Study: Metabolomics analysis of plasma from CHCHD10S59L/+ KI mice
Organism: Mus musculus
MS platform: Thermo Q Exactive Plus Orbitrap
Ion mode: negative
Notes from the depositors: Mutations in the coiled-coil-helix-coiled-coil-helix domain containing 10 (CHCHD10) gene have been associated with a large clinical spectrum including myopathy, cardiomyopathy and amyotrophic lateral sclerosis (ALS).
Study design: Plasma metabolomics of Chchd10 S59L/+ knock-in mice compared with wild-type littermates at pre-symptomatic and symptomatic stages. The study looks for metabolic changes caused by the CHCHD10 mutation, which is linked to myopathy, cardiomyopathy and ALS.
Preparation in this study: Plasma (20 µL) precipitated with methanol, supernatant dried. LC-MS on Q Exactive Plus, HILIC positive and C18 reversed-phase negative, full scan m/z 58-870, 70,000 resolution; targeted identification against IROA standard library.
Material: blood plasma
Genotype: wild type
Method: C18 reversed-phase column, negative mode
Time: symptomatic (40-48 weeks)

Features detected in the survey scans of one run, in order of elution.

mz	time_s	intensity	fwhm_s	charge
131.034	66	1.7e5	6	-
113.023	66	1.3e5	6	-
138.970	67	6.5e5	4	-
138.889	67	5.4e5	2	-
113.925	67	5.2e5	4	-
234.081	67	4.6e5	3	-
507.088	67	3.9e5	4	-
289.069	67	3.8e5	5	-
140.985	67	3.8e5	4	-
687.002	67	3.7e5	2	-
551.114	67	3.6e5	2	-
117.918	67	3.3e5	3	-
252.019	67	2.9e5	2	-
145.923	67	2.0e5	2	-
122.975	67	7.4e5	4	-
461.082	67	2.0e5	2	-
226.976	67	1.8e5	2	-
249.025	67	4.4e5	4	-
387.072	67	3.6e5	2	-
133.923	67	2.8e5	1	-
333.004	67	2.4e5	2	-
161.008	68	5.9e5	4	-
259.951	68	5.1e5	2	-
551.148	68	4.0e5	4	-
99.007	68	2.4e5	2	-
300.006	68	8.7e5	4	-
273.066	68	6.8e5	3	-
447.067	68	5.0e5	5	-
196.976	68	4.2e5	2	-
131.009	68	2.3e5	1	-
165.040	68	8.1e5	5	-
553.165	68	6.7e5	3	-
674.041	68	3.7e5	4	-
220.046	68	3.5e5	2	-
659.071	68	3.4e5	4	-
129.018	68	3.3e5	2	-
219.014	68	5.6e5	5	-
111.008	68	5.6e5	5	-
118.997	68	4.0e5	4	-
207.051	68	3.5e5	2	-
